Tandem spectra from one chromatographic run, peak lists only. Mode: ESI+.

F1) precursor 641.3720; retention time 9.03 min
strong (>30%): 395.0596 419.1513 569.0268 467.2907 504.0889 601.3447 600.1568 153.0727 511.8065 625.3472 605.4249 149.0519 227.1698 263.1649 375.2483 402.3352 464.2667 321.0738 327.1263 409.1276 600.3490 217.1967

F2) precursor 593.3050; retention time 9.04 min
strong (>30%): 327.1588
medium (5-30%): 452.2467 325.1231 593.2977 452.2262 328.1599 302.3077 463.7292 392.1975 327.1347 576.2946 258.1594 508.1890 523.7559 227.0681 323.1122 451.2236 535.2018
weak (<5%): 423.2469 523.2957 419.2186 531.1667

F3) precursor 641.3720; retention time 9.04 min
strong (>30%): 641.3800
medium (5-30%): 469.2370 618.8138
weak (<5%): 191.1888 366.2407 327.1644 524.3618 549.2281 556.2249 510.7814 431.1972 363.0627 330.0323 320.1777 367.1568 624.4363 305.2013 434.1338 547.4301 153.0732 166.0939 396.1297

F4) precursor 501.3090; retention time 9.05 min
strong (>30%): 206.0461 296.2957
medium (5-30%): 363.3379 297.2939 297.3070 363.3245
weak (<5%): 379.1087 364.3315 364.3499 207.0486 160.9848

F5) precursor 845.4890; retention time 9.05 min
strong (>30%): 501.3354
medium (5-30%): 502.3348 747.4465 804.2285 811.4081 666.4529 801.4015
weak (<5%): 665.4484 804.5255 206.0461 551.2186 502.3605 800.3229 589.8412 605.3078 758.3785 762.1593 748.4666 794.9873 826.7460 133.0827 585.2540

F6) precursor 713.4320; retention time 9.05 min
strong (>30%): 367.1636 615.3882 368.1599 534.3994 367.1455 533.3518 369.1472 327.1432 570.2927 639.5703 246.1269 213.1304 530.7414 247.0781 403.2065
medium (5-30%): 272.2923 475.2186 530.4332 534.3659 558.7091 661.9286 241.0677

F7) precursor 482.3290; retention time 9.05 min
strong (>30%): 361.1322 297.2961
medium (5-30%): 296.3021 298.3082 296.2930 361.1518 184.0671 225.1217 259.9550 126.0215 319.1697 179.1040 259.1519 297.2591
weak (<5%): 465.3293 420.1462 245.2025 405.3398 395.1473 59.0546 446.2935 171.1168

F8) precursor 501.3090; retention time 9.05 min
strong (>30%): 206.0461 296.2957
medium (5-30%): 363.3370 297.2991 364.3428
weak (<5%): 379.1112 341.3553 207.0519

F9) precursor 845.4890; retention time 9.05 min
strong (>30%): 501.3316
medium (5-30%): 502.3440 502.3644 502.3244
weak (<5%): 206.0542 665.4724 766.4381 829.4372 357.1496 203.0700 367.1479 663.4668 747.4323 551.1871 664.8597 503.3361 747.4677 786.6815 468.1594 644.2549 206.0456 786.2959

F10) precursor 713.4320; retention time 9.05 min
strong (>30%): 676.4396 368.1596 397.6539 369.1614 608.8096 667.2791 501.3293 504.2587 591.1791 534.3719 289.1450 369.2040 249.1503 524.1215 445.1562 604.3524 696.3851 415.2408 684.3638 170.0914 442.2762 555.7966

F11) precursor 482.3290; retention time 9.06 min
strong (>30%): 361.1345 297.3004 296.2950
medium (5-30%): 367.1563 298.3008 300.3123 393.1915 224.1528 191.1114 373.1711 402.3030 451.2227 245.1619 361.7025 395.1343
weak (<5%): 211.1369 212.2395 233.1243 297.2801 395.1711 402.2619 446.3037

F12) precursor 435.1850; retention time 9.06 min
strong (>30%): 321.1520 146.9813 321.1359
medium (5-30%): 367.1614 280.1624 375.2608 418.3700 322.1564 115.0729 220.1420 221.0502 221.0594 219.1372 163.1133 120.9698 265.1796 192.1466 248.2117 135.1222 141.0938 279.1659 318.2162

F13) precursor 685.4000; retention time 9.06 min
strong (>30%): 666.0192 668.3993 402.2303 459.1146 570.2885 243.1194 516.1140 140.0757 502.1929 670.7162 567.7981 168.1913 353.2422 668.1838 438.1891 644.4032 663.6756 298.1781 632.4868 319.1877 539.2741 89.0610

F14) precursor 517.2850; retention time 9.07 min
strong (>30%): 517.2844 377.2009 222.0149 296.2978 331.1497 317.1778 363.2471 209.1601 363.1772
medium (5-30%): 222.0336 329.2097 403.2239 296.3133 349.2079 296.2870 296.2652 317.1690 263.2395 309.1494 424.8653 434.3404 121.0270

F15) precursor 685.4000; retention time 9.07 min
strong (>30%): 685.3904
medium (5-30%): 351.2172 345.2146 665.9005 582.3165 550.8209 580.3105 367.1476 388.1901 437.2822 607.3873 403.9222 556.5168 651.3813 551.2525 537.2446 615.9018 645.3229 424.2851 638.4884 216.0444 279.0640

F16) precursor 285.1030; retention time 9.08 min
strong (>30%): 239.0898 268.1302 253.0994 253.1109 239.1018
medium (5-30%): 254.1042 240.1083 240.0980 269.1328 225.1713 240.0787 157.1078 185.1343 225.0788 160.0842 270.0975 244.1832 162.0882 220.9149 269.0516 238.0864
weak (<5%): 146.0978

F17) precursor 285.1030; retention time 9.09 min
strong (>30%): 239.0904 268.1337 253.1015 254.1082 269.1354
medium (5-30%): 240.0938 225.0738 131.0835 225.1656 139.0686 238.0736 95.0853 239.1784 125.0792 283.0709 188.1401 212.0657 212.1479 238.0904 226.0798 183.1208 234.9745

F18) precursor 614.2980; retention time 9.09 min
strong (>30%): 423.1482 208.1757 614.2974 184.1409 434.2700 399.1987 412.2835 406.8179 412.1550 540.3384 579.3661 321.1713 337.1239 375.2793 414.1003 171.0782 357.1519 380.1796 192.1502 332.1940 386.1382 295.1985

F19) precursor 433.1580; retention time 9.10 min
strong (>30%): 279.1608 251.1655 219.1346
medium (5-30%): 251.1763 265.1868 351.1896 387.2885 223.1681 293.1738 196.1683 201.1271 342.1107 295.0745 346.2813 415.2828 393.7197 289.2270 369.2436 247.1316 385.2111 145.0728 198.1616

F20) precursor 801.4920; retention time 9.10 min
strong (>30%): 801.4995
weak (<5%): 621.4213 409.1451 540.2209 175.0221 622.2787 387.1878 625.6892 415.0350 404.2000 644.8386 606.0691 475.0787 277.1407 362.8104 684.1323 166.0907 584.4092 711.9393 724.8609 331.1015 528.2861

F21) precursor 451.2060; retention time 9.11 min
strong (>30%): 263.0805 367.1597 370.1538 331.1525 238.1873 177.0831 368.2965 411.2675 199.1202 291.1676 268.2151 71.0842 309.1750 411.2462 219.1209 163.0726 405.3419 255.2204 434.2408 180.0795 243.2215 293.1372

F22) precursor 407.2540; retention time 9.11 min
strong (>30%): 367.1531
medium (5-30%): 249.2281 137.0943 149.1342 394.0883 389.2760 323.3150 151.1112 364.2474 222.1405
weak (<5%): 186.1341 209.1566 390.2034 213.1201 225.0832 308.2104 351.1656 336.1717 354.2906 280.1394 296.8146 137.1314

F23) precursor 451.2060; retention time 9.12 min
strong (>30%): 145.1063 405.2771 210.1293 111.0831 406.2129 233.1576 383.1542 411.2354 268.1001 268.2682 406.2344 369.3084 177.0684 247.0862 326.9724 129.0252 309.1518 370.1680 423.2006
medium (5-30%): 177.1676 290.9690 322.1859

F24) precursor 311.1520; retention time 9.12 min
strong (>30%): 119.0838 191.1399 269.2225 174.1414 67.0567 191.0877 137.0978 107.0739 294.1956 133.1051 170.0872 193.1032 219.1298 294.3105 309.1613 188.9120 279.1252 187.1476 230.0323 194.1154 135.0733 173.1190

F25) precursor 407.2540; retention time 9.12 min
strong (>30%): 367.1513
medium (5-30%): 83.0512 325.1443 191.1477 367.1749 137.0983 107.0910 277.1206 366.2144 161.0697 211.0277 192.1185 351.7201 162.0851 345.1444 252.2007 133.0993 389.2700 321.2200 141.0558 275.2010 280.1736

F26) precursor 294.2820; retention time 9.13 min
strong (>30%): 84.0855 201.0534 224.1290 70.0668 129.0770 280.0264 84.0916 278.1039 95.0893 119.0879 195.0857 107.0835 124.0449 137.0798 294.2794 204.1068 109.1055 266.1432
medium (5-30%): 198.0974 276.1852 266.2205 288.3218

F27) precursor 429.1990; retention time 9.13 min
strong (>30%): 85.0428 310.2851 231.1368 348.2665 254.1251 107.0857 215.1325 309.2877 97.0080 389.2286 291.0195 93.0692 311.2969
medium (5-30%): 411.2595 388.2824 310.2685 301.1785 412.4035 105.0344 129.0451 84.0509 303.3074

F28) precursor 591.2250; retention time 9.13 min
strong (>30%): 451.2281 265.1026 207.0658 367.1781 187.1120 286.1528 419.2053 573.1952 217.9331 535.1649 305.3043 552.9147 265.1168 417.2059 491.2186 559.3933 563.1382
medium (5-30%): 458.3711 483.3872 305.0836 451.2464 387.0929

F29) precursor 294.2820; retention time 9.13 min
strong (>30%): 193.1009 279.2001 84.0829 253.0607 70.0640 81.0706 109.1031 117.0713 278.1053 194.0992 261.1254 209.1201 278.1229 154.0637 131.0889 137.1352 175.1154 182.0148 128.0609 250.0683 280.0358 107.0856

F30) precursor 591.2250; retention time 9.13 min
strong (>30%): 463.1903 265.1020 266.1181 387.1701 399.1256 475.1705 475.1526 551.2711 390.2749 555.3361 277.1552 533.1913 189.0625 149.0214 446.2146 556.3497 403.4474 469.8437 556.2656 189.0893 191.1826 239.2439

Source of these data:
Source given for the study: cover crops
Preparation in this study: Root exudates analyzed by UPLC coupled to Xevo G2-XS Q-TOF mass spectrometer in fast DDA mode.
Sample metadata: material: root exudate
Project: CoverCrop RootExudates LCMS/MS DDA
Keywords: cover crops
MassIVE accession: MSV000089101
